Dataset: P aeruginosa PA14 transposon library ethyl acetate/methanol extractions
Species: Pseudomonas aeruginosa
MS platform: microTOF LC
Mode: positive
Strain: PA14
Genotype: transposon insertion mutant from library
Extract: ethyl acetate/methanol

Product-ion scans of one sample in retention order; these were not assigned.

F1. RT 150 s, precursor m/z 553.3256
183.149:13 211.143:22 212.104:30 213.116:13 229.154:100 245.115:14 309.148:15 325.190:19 326.197:32 440.254:18

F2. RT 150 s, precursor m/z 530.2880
70.061:11 120.078:8 127.086:26 155.078:17 217.134:28 229.154:100 230.159:24 245.133:21 286.180:9 383.228:20

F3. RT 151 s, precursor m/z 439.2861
70.062:11 86.095:10 183.149:76 184.151:10 211.145:72 212.144:11 229.155:100 230.155:10 326.208:74 327.211:14

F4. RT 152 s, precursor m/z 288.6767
86.094:11 95.059:12 110.070:100 111.073:10 116.069:14 178.133:61 206.133:8 223.154:70 234.126:14 251.150:17

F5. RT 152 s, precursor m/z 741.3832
183.151:36 230.115:100 240.171:24 337.227:56 365.221:37 484.288:47 512.282:53 513.287:22 594.320:24 741.392:53

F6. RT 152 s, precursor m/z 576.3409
110.071:45 178.134:12 183.150:61 211.144:90 223.156:100 224.154:14 229.154:13 251.150:91 252.161:11 326.206:32

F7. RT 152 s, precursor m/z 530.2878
116.070:10 127.085:12 155.081:25 217.133:24 229.154:100 230.159:14 245.130:20 284.144:10 286.175:14 383.232:29

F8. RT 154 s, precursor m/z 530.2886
120.080:13 127.087:15 155.082:15 156.083:7 217.130:22 229.155:100 245.128:11 286.173:12 302.146:7 383.232:24

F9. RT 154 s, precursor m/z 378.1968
70.061:20 72.082:6 120.080:48 123.095:5 183.150:17 217.129:7 229.155:100 252.079:6 261.099:7 336.155:5

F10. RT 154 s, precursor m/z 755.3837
86.094:11 169.126:12 184.108:13 212.105:38 213.106:14 229.154:100 292.133:13 309.145:14 385.202:17 440.250:38

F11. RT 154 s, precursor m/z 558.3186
126.053:6 185.166:5 201.124:5 213.106:7 263.140:91 264.142:15 326.203:7 344.178:11 360.191:100 361.189:18

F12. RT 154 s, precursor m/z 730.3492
147.114:13 217.133:23 226.154:19 244.167:100 245.166:11 340.133:16 391.236:6 459.195:7 488.280:10 489.288:7

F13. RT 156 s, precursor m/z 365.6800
70.064:14 120.080:52 130.085:18 147.112:62 167.081:96 209.093:16 217.134:27 226.153:26 244.165:100 267.196:16

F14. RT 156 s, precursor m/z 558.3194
171.150:8 195.110:7 229.150:5 263.138:99 264.141:16 326.210:8 327.205:4 360.191:100 361.196:23 410.151:4

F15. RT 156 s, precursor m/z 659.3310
141.101:10 169.095:33 199.108:17 217.135:18 227.105:26 247.127:11 316.167:10 344.182:100 345.188:12 491.245:17

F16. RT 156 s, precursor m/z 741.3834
155.086:19 183.152:38 217.133:26 230.113:100 252.135:21 337.228:18 365.216:22 484.295:24 512.288:47 741.390:25

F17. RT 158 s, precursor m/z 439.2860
70.063:9 86.094:10 116.070:10 183.149:92 184.149:10 211.144:100 212.145:7 229.156:28 324.224:6 326.209:15

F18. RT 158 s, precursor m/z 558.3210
70.063:3 126.054:3 171.147:6 195.112:5 199.146:3 263.141:77 264.141:14 360.193:100 361.194:19 362.200:4

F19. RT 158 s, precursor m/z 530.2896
120.080:7 127.086:10 155.083:39 217.134:11 229.154:100 230.158:9 245.130:9 286.181:15 302.147:7 383.230:12

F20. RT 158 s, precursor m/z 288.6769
70.061:12 93.040:7 110.070:100 111.077:7 116.069:14 166.064:8 178.133:46 223.157:65 251.152:17 263.133:9

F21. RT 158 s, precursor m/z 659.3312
141.102:11 169.097:16 199.109:12 227.103:26 229.121:9 316.163:9 344.183:100 345.185:11 491.250:11 659.337:8

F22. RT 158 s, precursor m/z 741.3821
155.082:22 183.149:21 217.137:17 230.115:100 252.135:16 337.221:46 365.217:40 484.292:49 512.289:70 513.285:26

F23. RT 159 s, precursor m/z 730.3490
147.106:9 212.081:10 217.135:43 226.160:14 244.169:100 245.158:21 298.161:10 315.211:11 488.289:15 560.253:12

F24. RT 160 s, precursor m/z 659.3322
141.102:18 169.096:27 199.108:18 227.103:28 229.118:12 316.165:10 344.182:100 345.183:15 491.247:10 659.338:7

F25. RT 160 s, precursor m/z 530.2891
120.080:19 127.088:14 155.081:30 156.089:8 217.130:12 229.154:100 230.155:9 286.177:13 302.146:8 383.227:15

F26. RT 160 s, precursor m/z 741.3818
183.151:42 230.111:100 240.170:45 245.128:36 252.135:29 337.223:51 344.185:26 484.289:52 512.281:88 594.321:61

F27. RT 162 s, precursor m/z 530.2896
120.080:11 127.086:16 155.081:48 217.134:11 229.155:100 230.161:7 284.138:10 286.177:14 302.152:6 383.223:16

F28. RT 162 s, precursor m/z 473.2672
70.065:5 120.080:11 211.146:4 217.133:42 218.135:5 229.154:100 230.159:12 245.129:6 247.049:9 263.142:7

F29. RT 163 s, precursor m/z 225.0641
127.052:3 152.051:5 170.056:4 171.059:3 179.061:100 180.063:11 197.071:4 207.056:31 208.062:4 225.066:25

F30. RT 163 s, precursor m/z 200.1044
126.951:6 145.060:4 159.068:20 162.060:5 168.081:15 172.072:18 173.080:7 184.077:38 185.079:26 200.107:100

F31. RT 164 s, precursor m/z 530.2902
120.082:12 127.086:23 155.080:52 217.133:15 229.154:100 230.157:10 245.128:8 284.142:8 286.175:22 383.230:20

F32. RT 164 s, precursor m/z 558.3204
70.063:3 72.076:3 171.149:5 195.113:4 199.144:3 263.140:86 264.143:21 360.193:100 361.195:18 362.201:3

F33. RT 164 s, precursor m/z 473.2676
70.062:8 120.082:4 217.134:58 218.138:8 229.154:100 230.161:13 245.127:12 247.050:10 263.138:6 376.223:4

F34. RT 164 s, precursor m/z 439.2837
86.095:7 167.154:7 183.148:35 184.157:7 211.146:39 213.126:12 229.155:89 230.161:10 326.205:100 327.217:5

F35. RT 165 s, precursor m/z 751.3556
166.087:30 197.127:22 233.126:20 261.121:30 263.140:100 326.170:45 360.191:36 361.191:17 489.233:38 490.230:25

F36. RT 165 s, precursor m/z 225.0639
152.044:5 153.045:9 170.062:7 178.052:5 179.059:100 180.064:21 197.072:6 207.053:36 208.062:5 225.065:25

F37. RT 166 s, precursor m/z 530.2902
70.063:4 120.079:6 127.085:13 155.081:26 217.135:5 229.155:100 230.158:10 245.127:4 284.137:5 302.149:5

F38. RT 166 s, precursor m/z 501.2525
155.082:37 183.147:21 213.087:24 217.131:13 230.112:100 233.128:26 252.134:25 261.121:14 329.185:12 337.221:28

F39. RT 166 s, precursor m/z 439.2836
157.088:9 183.148:18 195.111:17 211.143:17 229.154:100 230.156:17 310.144:15 326.209:100 327.211:9 336.156:10

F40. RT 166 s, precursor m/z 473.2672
70.061:9 106.064:7 116.088:7 217.134:24 229.155:100 230.158:7 241.080:7 245.129:10 247.053:12 248.060:7

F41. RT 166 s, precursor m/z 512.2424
136.077:39 204.136:18 213.085:17 217.134:100 218.139:17 229.155:18 230.114:33 261.128:19 359.210:30 502.257:35

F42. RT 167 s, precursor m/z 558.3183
171.149:8 195.109:16 229.158:10 230.156:9 243.123:8 263.138:100 264.140:18 360.190:85 361.196:18 362.197:10

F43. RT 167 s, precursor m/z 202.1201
87.100:6 93.052:9 116.972:6 131.049:5 140.057:6 140.918:6 159.068:100 160.074:12 172.077:7 202.121:48

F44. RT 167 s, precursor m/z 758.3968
199.111:27 217.131:20 227.101:32 229.156:13 245.123:18 268.168:12 344.181:100 345.182:33 588.306:26 589.310:14

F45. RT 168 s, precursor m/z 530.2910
70.063:3 120.080:4 127.087:19 155.082:29 156.083:3 217.134:3 229.156:100 230.158:7 284.140:6 302.149:3

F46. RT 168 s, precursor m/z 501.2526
70.062:24 155.080:32 183.147:46 213.089:16 217.132:17 229.098:25 230.115:100 233.125:23 301.189:19 337.221:34

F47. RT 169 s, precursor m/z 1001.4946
155.080:24 183.148:31 230.116:94 252.136:38 261.123:44 337.227:77 338.227:24 365.217:73 408.188:29 594.326:100

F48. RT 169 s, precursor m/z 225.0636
152.050:12 178.027:6 179.060:100 179.170:5 180.066:29 181.074:9 197.068:10 207.055:32 208.059:10 225.067:17

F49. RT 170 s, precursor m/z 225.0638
152.049:13 153.041:7 171.054:13 172.056:5 179.060:100 180.067:14 197.070:7 207.054:54 208.053:9 225.067:10

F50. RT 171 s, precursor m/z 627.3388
136.072:10 155.083:11 217.138:22 229.156:42 245.122:16 246.133:19 286.176:18 308.671:9 365.225:22 383.227:100

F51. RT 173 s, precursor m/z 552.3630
86.092:11 183.148:47 211.143:22 212.133:15 229.152:100 230.154:19 296.228:15 324.229:12 329.146:12 338.146:11

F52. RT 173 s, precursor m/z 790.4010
136.078:24 155.081:11 229.150:52 233.129:18 252.140:12 261.124:15 286.175:19 383.225:100 384.224:19 790.411:22

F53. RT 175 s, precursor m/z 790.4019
155.078:23 229.154:59 233.128:25 245.129:13 261.126:36 286.178:29 383.228:100 384.236:21 530.293:14 790.409:21

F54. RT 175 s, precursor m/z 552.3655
70.063:9 183.149:37 211.145:79 212.151:9 229.152:100 230.122:15 324.229:13 365.219:9 383.890:9 552.369:13

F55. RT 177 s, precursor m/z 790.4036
155.084:17 217.134:13 229.152:58 233.126:15 261.125:13 286.178:32 383.227:100 384.230:22 530.293:13 790.412:40

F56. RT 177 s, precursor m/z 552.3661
86.096:4 183.147:28 211.144:69 212.146:8 229.155:100 230.156:14 255.173:5 324.227:10 342.250:4 421.282:3

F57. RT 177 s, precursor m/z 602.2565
70.062:11 120.080:6 167.079:5 217.132:100 218.146:11 229.149:6 245.129:20 257.098:6 340.126:15 360.188:6

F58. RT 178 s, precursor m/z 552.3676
70.062:11 86.095:5 183.149:41 184.152:6 211.144:51 212.146:8 229.155:100 230.154:16 324.230:10 342.241:4

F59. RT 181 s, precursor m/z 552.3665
70.060:8 86.091:3 98.059:5 183.150:34 211.143:53 212.152:9 229.154:100 230.158:12 324.228:6 342.237:4

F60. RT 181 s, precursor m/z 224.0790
152.049:17 170.059:5 179.060:100 180.064:19 181.073:7 197.070:5 207.057:38 208.058:6 222.175:5 224.080:8

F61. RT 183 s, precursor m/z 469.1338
86.098:7 130.044:9 175.113:8 189.123:7 206.078:9 233.130:12 239.167:7 246.065:100 247.060:28 286.086:7

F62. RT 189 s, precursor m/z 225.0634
152.052:10 170.063:5 171.056:5 178.030:8 179.059:100 180.062:24 197.069:12 207.055:25 208.057:4 225.064:7

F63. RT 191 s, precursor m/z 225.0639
152.047:18 153.041:4 159.064:5 169.084:5 179.060:100 180.066:30 197.073:5 207.056:30 208.055:6 225.066:25

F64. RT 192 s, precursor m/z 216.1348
103.993:4 117.068:3 130.059:5 158.056:6 159.068:100 160.071:14 161.075:3 172.074:10 174.094:3 181.016:3

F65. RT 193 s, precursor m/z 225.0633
152.050:12 170.059:6 171.058:5 179.060:100 180.065:34 181.072:4 197.072:6 207.055:42 208.062:6 225.066:14

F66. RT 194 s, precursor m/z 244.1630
123.117:11 159.067:100 160.082:12 162.048:12 172.071:39 173.081:13 174.119:11 186.078:12 194.926:17 242.158:17

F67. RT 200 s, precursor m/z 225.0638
152.047:7 153.046:3 159.068:3 170.060:4 179.060:100 180.063:17 197.071:7 207.056:28 208.058:5 225.065:12

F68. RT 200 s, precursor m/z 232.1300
131.063:14 144.037:11 158.056:14 159.069:100 172.076:22 175.062:17 176.073:13 186.091:26 230.156:10 232.134:64

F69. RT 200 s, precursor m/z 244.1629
89.032:9 121.081:12 143.067:11 159.067:100 160.066:16 172.076:28 184.067:9 198.089:19 198.933:12 242.155:11

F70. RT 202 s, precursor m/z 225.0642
152.049:10 153.046:5 170.060:5 171.055:5 179.061:100 180.064:20 197.072:6 207.056:33 208.059:8 225.066:13

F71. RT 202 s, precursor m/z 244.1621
129.043:18 159.067:100 163.056:16 172.081:20 174.082:17 179.051:26 184.076:50 198.080:19 201.103:16 212.099:23

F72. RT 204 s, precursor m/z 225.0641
152.049:8 153.045:4 170.059:3 171.055:3 179.061:100 180.064:18 197.072:6 207.057:35 208.059:7 225.066:13

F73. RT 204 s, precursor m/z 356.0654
179.063:40 181.074:18 207.056:85 219.024:31 225.069:44 237.031:60 255.048:41 273.057:100 274.061:27 291.065:19

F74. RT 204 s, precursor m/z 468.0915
207.056:26 225.066:11 237.034:11 244.042:8 247.048:100 253.045:31 262.055:9 265.048:8 273.054:25 317.048:9

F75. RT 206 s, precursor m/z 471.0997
208.055:10 244.172:20 245.075:6 246.144:9 247.047:100 248.054:17 254.046:9 301.036:6 372.818:10 400.106:8

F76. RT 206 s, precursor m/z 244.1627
92.052:11 104.051:13 130.065:19 158.063:16 159.068:100 172.075:17 173.080:12 184.071:23 185.077:16 242.153:26

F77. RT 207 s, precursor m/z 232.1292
146.056:31 147.067:16 159.072:8 160.066:15 175.061:100 176.069:12 186.111:8 197.085:7 230.149:17 232.133:86

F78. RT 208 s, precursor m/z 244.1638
158.061:19 159.066:100 160.072:45 162.056:9 172.076:21 173.087:13 174.052:13 175.060:9 184.073:18 185.086:31

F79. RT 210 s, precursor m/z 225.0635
152.053:12 153.046:9 170.055:7 175.088:4 179.060:100 180.067:28 197.066:5 207.056:28 208.060:5 212.056:7

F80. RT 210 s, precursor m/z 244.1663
121.046:3 146.056:4 158.055:7 159.068:38 160.072:5 172.073:9 173.088:7 184.080:9 185.080:4 244.170:100

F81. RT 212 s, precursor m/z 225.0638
152.048:15 153.050:10 172.065:7 179.061:100 180.068:38 180.784:7 197.064:15 207.056:53 212.058:12 225.065:26

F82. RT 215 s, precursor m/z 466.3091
171.114:29 213.161:30 225.164:24 227.144:31 241.188:25 243.171:25 319.245:45 337.253:100 412.285:84 413.287:37

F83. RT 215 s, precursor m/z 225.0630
152.045:16 153.040:14 170.062:10 179.059:100 180.066:49 197.075:9 207.052:53 208.065:9 212.059:11 225.066:28

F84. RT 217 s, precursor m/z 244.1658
146.059:6 147.065:3 158.056:7 159.067:45 172.076:10 173.082:3 184.078:4 186.061:3 242.153:9 244.170:100

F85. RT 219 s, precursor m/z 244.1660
158.060:6 159.066:51 160.073:4 172.074:16 173.080:5 175.064:2 184.073:5 185.079:2 186.082:3 244.170:100

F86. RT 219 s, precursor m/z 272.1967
159.068:98 160.072:24 172.076:64 173.080:19 183.070:12 184.075:85 185.083:16 186.091:31 198.092:18 270.182:100

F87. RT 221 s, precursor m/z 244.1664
146.060:3 159.066:44 160.071:8 172.074:19 173.079:7 184.073:6 185.090:4 198.089:2 242.152:4 244.170:100

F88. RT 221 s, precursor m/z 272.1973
159.067:26 160.069:5 172.074:29 173.080:4 184.076:22 185.082:9 186.093:3 198.091:3 270.186:22 272.201:100

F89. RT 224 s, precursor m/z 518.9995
260.167:100 261.165:26 262.167:11 265.002:8 296.880:11 310.116:9 318.114:11 381.172:9 403.223:8 446.109:11

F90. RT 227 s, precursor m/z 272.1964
159.067:67 160.071:10 172.077:31 173.080:8 175.063:8 184.075:59 185.081:30 186.083:10 187.095:8 270.185:100

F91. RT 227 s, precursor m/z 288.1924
146.057:22 158.060:21 159.066:100 172.075:28 175.064:31 184.074:31 198.087:25 270.190:76 271.191:25 286.182:48

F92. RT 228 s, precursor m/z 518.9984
109.098:12 258.144:29 259.198:10 260.165:100 261.167:15 272.200:16 284.697:10 297.079:11 316.027:15 429.149:12

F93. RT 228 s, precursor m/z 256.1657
159.065:21 172.076:23 173.084:16 175.062:16 176.068:14 183.070:13 184.074:56 186.058:15 198.091:100 212.108:21

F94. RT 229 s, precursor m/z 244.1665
146.057:3 159.067:46 160.071:6 172.074:17 175.060:5 184.076:16 185.080:12 186.087:4 242.152:15 244.170:100

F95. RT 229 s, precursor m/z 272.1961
159.067:33 160.069:6 168.078:4 172.075:17 184.075:31 185.082:12 186.092:7 198.091:4 270.186:32 272.200:100

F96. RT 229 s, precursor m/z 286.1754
159.068:100 160.070:24 162.053:33 172.077:36 175.061:72 184.074:40 189.084:27 198.091:27 226.124:21 270.187:42

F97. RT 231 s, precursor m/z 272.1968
159.068:86 160.071:12 168.080:16 172.075:68 173.082:9 184.075:56 185.082:31 186.081:10 198.086:8 270.186:100

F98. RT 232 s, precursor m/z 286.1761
159.068:76 160.079:28 175.062:43 176.065:24 183.059:23 184.072:100 186.058:31 198.090:99 270.180:30 286.177:64

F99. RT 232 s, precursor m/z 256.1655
116.029:26 130.065:27 147.065:30 159.068:92 172.076:57 175.065:65 184.082:27 185.080:54 186.055:100 256.165:58

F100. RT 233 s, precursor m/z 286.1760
158.058:23 159.066:19 162.055:30 172.075:24 173.084:21 175.062:25 184.076:36 186.056:34 198.095:28 286.179:100

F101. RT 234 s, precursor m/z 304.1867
158.064:8 159.065:16 162.053:15 176.068:9 184.079:12 198.094:12 286.181:100 287.186:14 288.183:8 304.188:12

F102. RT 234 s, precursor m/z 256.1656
146.056:20 159.069:44 160.082:15 172.079:23 175.061:100 176.070:16 184.077:19 186.057:55 202.083:16 256.168:44

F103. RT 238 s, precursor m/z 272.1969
158.056:8 159.068:100 160.074:14 168.078:7 172.075:40 173.083:15 184.076:66 185.081:30 186.089:15 270.186:76

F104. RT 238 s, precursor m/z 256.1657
116.029:11 159.071:36 162.056:16 172.078:24 173.074:10 175.063:57 184.074:31 185.083:21 186.057:100 200.068:11

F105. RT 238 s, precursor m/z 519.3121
258.183:11 260.004:3 260.165:100 261.163:11 262.157:3 284.106:4 319.073:3 351.341:4 363.013:5 401.139:3

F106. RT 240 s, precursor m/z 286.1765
159.067:81 162.056:21 172.077:22 175.060:83 183.068:22 184.075:73 185.078:19 186.056:40 198.089:100 199.096:32

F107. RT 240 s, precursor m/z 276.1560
147.067:15 158.064:11 159.067:21 173.081:8 175.064:72 176.065:12 188.070:9 273.209:10 274.183:100 276.158:26

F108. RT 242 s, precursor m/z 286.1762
147.064:32 158.058:34 159.065:75 162.054:31 172.076:44 175.061:84 183.066:34 184.076:100 186.089:55 198.091:86

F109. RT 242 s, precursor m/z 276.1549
146.061:11 147.069:8 159.065:13 160.071:6 172.070:8 175.063:76 188.067:10 202.089:8 273.205:23 274.182:100

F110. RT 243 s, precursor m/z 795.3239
173.103:12 213.121:11 229.176:7 254.108:9 292.177:9 375.161:9 409.167:100 410.170:18 576.605:12 584.761:11

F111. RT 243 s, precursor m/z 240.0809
111.091:66 133.041:100 149.076:66 173.993:84 184.082:66 213.084:91

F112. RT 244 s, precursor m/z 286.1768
146.057:24 158.063:26 159.067:61 162.054:21 172.074:27 175.060:49 183.066:24 184.077:39 188.068:23 198.091:100

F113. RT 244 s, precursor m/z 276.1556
147.067:17 159.069:10 160.048:11 161.075:8 175.061:47 176.063:16 188.069:15 189.079:11 273.199:12 274.185:100

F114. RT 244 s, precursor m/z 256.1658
146.058:16 159.067:58 172.076:20 174.054:12 175.061:38 184.077:22 185.082:19 186.057:100 188.071:15 201.068:11

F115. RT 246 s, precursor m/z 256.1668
146.053:17 159.066:100 172.074:72 175.060:64 183.064:12 184.074:32 185.084:36 186.055:98 199.095:12 256.167:72

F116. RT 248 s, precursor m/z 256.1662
146.057:31 147.064:24 159.068:52 172.072:37 175.063:100 184.077:50 185.077:28 186.055:44 188.070:17 256.168:86

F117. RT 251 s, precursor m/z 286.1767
159.067:51 160.074:15 172.075:32 183.070:14 184.075:38 188.068:14 198.090:61 199.096:16 212.106:19 286.179:100

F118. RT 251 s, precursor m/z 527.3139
158.058:4 185.086:4 211.129:4 258.189:6 260.164:5 270.185:100 271.190:11 272.202:7 421.067:6 527.319:10
